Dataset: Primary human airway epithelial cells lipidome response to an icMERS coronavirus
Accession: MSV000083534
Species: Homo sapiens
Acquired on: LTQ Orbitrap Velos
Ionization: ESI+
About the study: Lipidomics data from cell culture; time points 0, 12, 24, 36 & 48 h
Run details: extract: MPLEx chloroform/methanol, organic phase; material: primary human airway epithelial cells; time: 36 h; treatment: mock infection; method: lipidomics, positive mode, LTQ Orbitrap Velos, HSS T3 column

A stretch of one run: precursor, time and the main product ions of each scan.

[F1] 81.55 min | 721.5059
595.2959(71), 636.3301(26), 637.0950(23), 661.2449(43), 663.4723(34), 686.3792(27), 702.9337(53), 703.7468(100), 704.6985(42), 712.5721(32)

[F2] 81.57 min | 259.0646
162.0547(100), 185.1000(43), 199.1799(45), 200.0087(27), 202.1478(13), 216.0881(15), 217.1273(27), 229.0046(13), 231.2097(14), 241.1691(32)

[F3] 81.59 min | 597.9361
513.2813(86), 537.2528(49), 538.1431(96), 540.4533(30), 562.5377(40), 570.5483(27), 579.5232(67), 580.5428(99), 581.5540(100), 589.2568(24)

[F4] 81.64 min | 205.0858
104.1358(22), 121.1396(22), 146.8702(16), 148.0401(17), 149.0490(100), 163.0495(85), 163.9838(25), 177.1950(23), 187.1630(32), 188.1230(23)

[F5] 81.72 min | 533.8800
415.9138(28), 449.2006(20), 462.4475(13), 473.8812(65), 474.8705(33), 476.4433(12), 498.3404(11), 515.4795(100), 516.5410(80), 517.4543(18)

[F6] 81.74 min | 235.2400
118.1341(100), 132.0746(7), 138.1481(16), 175.1025(6), 178.1810(21), 193.0400(12), 217.1306(6)

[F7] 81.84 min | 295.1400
179.1303(7), 181.2315(17), 183.2225(11), 195.2151(7), 196.1878(20), 237.2585(11), 238.2853(100), 253.2864(9), 277.2825(53), 278.2890(58)

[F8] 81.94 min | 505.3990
283.1091(19), 420.3086(16), 421.0114(21), 429.4831(13), 443.2331(11), 445.3050(23), 447.1631(28), 487.3697(100), 488.3750(32), 496.9302(48)

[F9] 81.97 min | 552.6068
313.3167(21), 467.3470(5), 492.3074(10), 493.4749(7), 494.3865(6), 496.4370(14), 534.6663(100), 535.7349(84), 536.8552(5)

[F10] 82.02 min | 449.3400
127.0651(67), 128.9076(63), 149.0230(86), 179.0269(89), 337.2298(100), 348.1782(68)

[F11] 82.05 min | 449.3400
142.1397(25), 291.2128(33), 364.0227(23), 389.2960(45), 391.3105(52), 431.3245(100), 432.2965(22), 433.0727(42), 440.3933(20), 441.1989(21)

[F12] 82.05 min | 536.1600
149.0446(42), 167.0551(16), 281.0506(57), 299.0611(100), 320.9184(16), 344.9759(13), 359.0276(16), 415.0357(58), 417.8562(48), 476.8693(95)

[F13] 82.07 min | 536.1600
281.0796(22), 476.8861(5), 503.1431(38), 519.1671(100)

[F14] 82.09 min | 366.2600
154.0682(20), 265.1337(16), 282.3131(14), 306.1506(67), 307.0897(22), 308.2843(18), 309.1813(33), 324.2881(35), 348.3567(100), 349.2728(27)

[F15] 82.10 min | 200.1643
98.0784(6), 106.8906(5), 129.9155(5), 139.1225(58), 140.1257(100), 158.1163(9), 200.1637(53)

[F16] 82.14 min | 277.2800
132.1503(44), 146.1265(100), 217.0964(7), 220.2054(9), 259.1978(18), 260.2299(5)

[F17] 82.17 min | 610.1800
149.0445(15), 221.0839(26), 239.0945(15), 281.0507(12), 285.0090(27), 299.0610(21), 355.0693(100), 400.9835(9), 415.0353(10), 418.9940(8)

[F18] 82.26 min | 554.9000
314.2769(6), 470.2048(9), 495.1655(10), 496.4747(6), 536.6699(17), 537.8539(100)

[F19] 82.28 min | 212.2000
126.0400(50), 139.1373(33), 140.1853(94), 151.9096(75), 153.0630(76), 154.0642(100), 155.1156(99), 170.1006(32), 194.1538(88), 195.1103(43)

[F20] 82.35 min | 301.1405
140.1404(18), 229.2680(19), 240.2762(100), 241.2189(84), 243.1997(22), 244.1702(23), 245.1288(30), 255.2459(23), 283.1936(65), 284.2141(53)

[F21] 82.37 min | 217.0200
155.0187(11), 157.0417(100), 158.0073(23), 173.0336(24), 175.0728(10), 176.0341(54), 189.0805(5), 198.1658(7), 199.1249(34)

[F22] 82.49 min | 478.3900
263.9004(4), 304.9033(15), 322.9138(33), 360.8380(31), 418.8553(7), 419.8513(100), 437.8603(4)

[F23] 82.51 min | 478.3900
360.7692(28), 393.3037(37), 394.0847(19), 419.7399(58), 420.9232(41), 433.7286(20), 443.2934(22), 460.4346(99), 461.3550(100), 462.2454(20)

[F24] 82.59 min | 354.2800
103.0572(100), 118.1028(44), 175.0595(61), 336.1683(8), 337.2153(37)

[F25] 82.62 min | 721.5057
595.3734(100), 596.4365(32), 636.2836(28), 660.8656(70), 661.5797(32), 663.4871(30), 677.5374(37), 702.9689(45), 703.7814(81), 704.7058(60)

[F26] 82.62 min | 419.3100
149.0229(19), 360.8379(100), 378.8489(4)

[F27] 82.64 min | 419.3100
85.0805(13), 127.0897(51), 149.0435(18), 274.3283(10), 275.2018(100), 293.1441(27), 359.0348(11), 361.0172(7), 401.2136(15), 402.3284(9)

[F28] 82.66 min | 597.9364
358.4411(16), 369.2976(29), 513.2296(72), 537.8867(100), 539.1891(26), 540.2032(29), 562.5999(21), 579.4849(62), 580.4420(92), 581.5253(98)

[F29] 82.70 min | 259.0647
162.0324(100), 185.1194(33), 198.1326(45), 199.1112(43), 200.0258(32), 202.1820(35), 217.0870(28), 229.1760(36), 241.1862(71), 242.1559(23)

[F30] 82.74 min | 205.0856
105.1149(15), 144.1907(4), 145.0659(6), 161.1512(11), 162.0358(4), 163.1233(100), 164.0296(11), 188.1165(23)

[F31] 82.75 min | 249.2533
118.1223(36), 132.1379(100), 192.1377(4)

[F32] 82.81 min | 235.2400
118.1292(100), 132.1379(9), 138.1318(12), 175.0256(5), 178.1746(19), 193.0610(11)

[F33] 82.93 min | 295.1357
138.1357(10), 140.0929(13), 180.2189(15), 181.1992(22), 196.2125(25), 235.1711(18), 237.1740(13), 238.2156(100), 277.2902(53), 278.2754(32)

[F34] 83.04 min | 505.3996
283.0805(30), 417.3002(23), 421.1754(33), 445.2377(45), 446.3183(24), 447.3351(44), 463.2948(25), 487.4105(100), 488.3905(52), 496.9646(26)

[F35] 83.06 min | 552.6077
296.3270(42), 313.2117(25), 468.2698(7), 492.3011(14), 493.2046(7), 494.2675(9), 496.3630(19), 534.6555(100), 535.6662(89)

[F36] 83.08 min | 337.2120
179.0964(22), 237.2653(17), 275.2336(10), 277.2110(30), 279.1212(25), 293.1651(13), 295.2082(22), 301.2245(16), 319.3174(100), 320.2993(29)

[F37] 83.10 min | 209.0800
148.9812(77), 151.1199(6), 152.1385(13), 166.0311(5), 167.0185(46), 191.0404(100), 192.1552(5)

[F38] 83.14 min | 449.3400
141.1844(17), 290.0334(34), 291.3156(21), 364.2179(13), 365.0542(17), 389.1767(26), 391.3055(32), 431.3364(100), 432.3488(30), 433.2250(26)

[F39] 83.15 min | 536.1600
149.0446(42), 167.0551(16), 281.0506(59), 299.0612(100), 320.9187(17), 359.0277(17), 415.0359(57), 417.8563(48), 451.8619(14), 476.8694(97)

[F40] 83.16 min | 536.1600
281.0309(22), 476.9081(6), 503.1264(33), 519.1404(100)

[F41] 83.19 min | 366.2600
281.1685(23), 282.0483(18), 303.7667(18), 306.3009(40), 307.1747(22), 309.1954(31), 331.3875(16), 338.3662(21), 348.3349(100), 349.2785(55)

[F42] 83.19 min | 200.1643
139.1226(65), 140.1259(100), 158.1161(10), 200.1641(58)

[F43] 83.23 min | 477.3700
133.0855(7), 302.9083(10), 320.9191(17), 322.9139(10), 358.8436(26), 360.8388(5), 417.8559(100), 418.8556(42), 419.8509(25), 420.7718(5)

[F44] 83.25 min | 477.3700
371.2098(14), 392.2629(17), 393.2790(17), 416.9655(34), 417.9876(23), 419.2214(28), 420.1059(19), 459.4320(100), 460.2985(82), 461.4495(16)

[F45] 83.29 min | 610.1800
149.0444(16), 221.0838(25), 239.0943(15), 281.0505(12), 285.0087(28), 299.0609(21), 355.0690(100), 400.9839(9), 415.0352(10), 418.9938(8)

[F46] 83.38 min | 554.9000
313.2450(6), 314.1734(7), 469.5435(8), 470.2833(13), 494.8600(9), 495.6656(5), 497.3751(6), 536.6060(14), 537.7457(100), 538.5187(14)

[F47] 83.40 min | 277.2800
132.0941(39), 146.0949(100), 178.1594(6), 217.1461(7), 219.0676(6), 259.1349(13)

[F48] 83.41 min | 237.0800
116.9678(36), 195.0358(100), 237.0826(13)

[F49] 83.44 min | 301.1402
185.2122(20), 240.1709(77), 241.1069(81), 244.2203(41), 245.2598(36), 255.2162(37), 256.2175(20), 259.1548(20), 283.2998(100), 284.1690(30)

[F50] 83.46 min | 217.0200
114.9932(11), 155.0995(17), 156.0950(10), 157.1046(100), 158.0761(45), 173.2030(23), 176.0907(81), 194.0143(8), 199.1575(32), 200.1494(9)

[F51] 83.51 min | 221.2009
118.0491(22), 122.1070(12), 124.1252(57), 138.1625(95), 161.1026(23), 164.1566(100), 164.9769(12), 179.2036(22), 180.0275(14), 203.1717(36)

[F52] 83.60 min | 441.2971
185.0297(15), 315.1501(52), 356.0451(19), 357.1789(43), 359.2641(17), 381.3159(65), 405.3450(20), 423.2654(100), 424.3074(34), 433.1970(16)

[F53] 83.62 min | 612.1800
149.0445(24), 221.0837(26), 239.0942(18), 285.0089(31), 287.0057(22), 299.0609(18), 301.0578(15), 355.0688(67), 356.0697(39), 357.0661(100)

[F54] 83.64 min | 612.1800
283.2942(6), 355.1041(64), 356.1038(38), 357.1153(100), 373.1580(6), 527.1937(9), 579.1962(8), 593.7184(5), 594.4968(8), 595.3705(14)

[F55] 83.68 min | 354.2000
103.0540(100), 118.1189(53), 175.0684(60), 336.3589(8), 337.2297(28)

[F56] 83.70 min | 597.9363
344.2243(16), 513.2066(64), 538.0521(60), 538.7887(14), 539.9473(26), 541.2485(20), 553.7427(29), 579.4535(59), 580.5383(83), 581.5715(100)

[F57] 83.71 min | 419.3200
149.0228(20), 360.8379(100)

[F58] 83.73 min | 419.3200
71.0961(7), 85.0504(16), 127.1153(50), 149.0489(16), 275.1304(100), 293.1498(30), 359.2320(10), 361.0825(11), 401.3715(12), 402.3721(9)

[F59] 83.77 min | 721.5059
595.4955(98), 636.1543(33), 636.9043(39), 661.5790(44), 663.5974(43), 677.7665(22), 686.5922(28), 703.6935(100), 704.6935(27), 705.5519(27)

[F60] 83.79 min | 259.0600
162.0659(100), 185.1585(34), 199.2335(37), 200.1356(10), 202.2532(23), 203.2420(9), 216.0425(10), 217.1611(18), 229.2501(12), 241.2095(61)
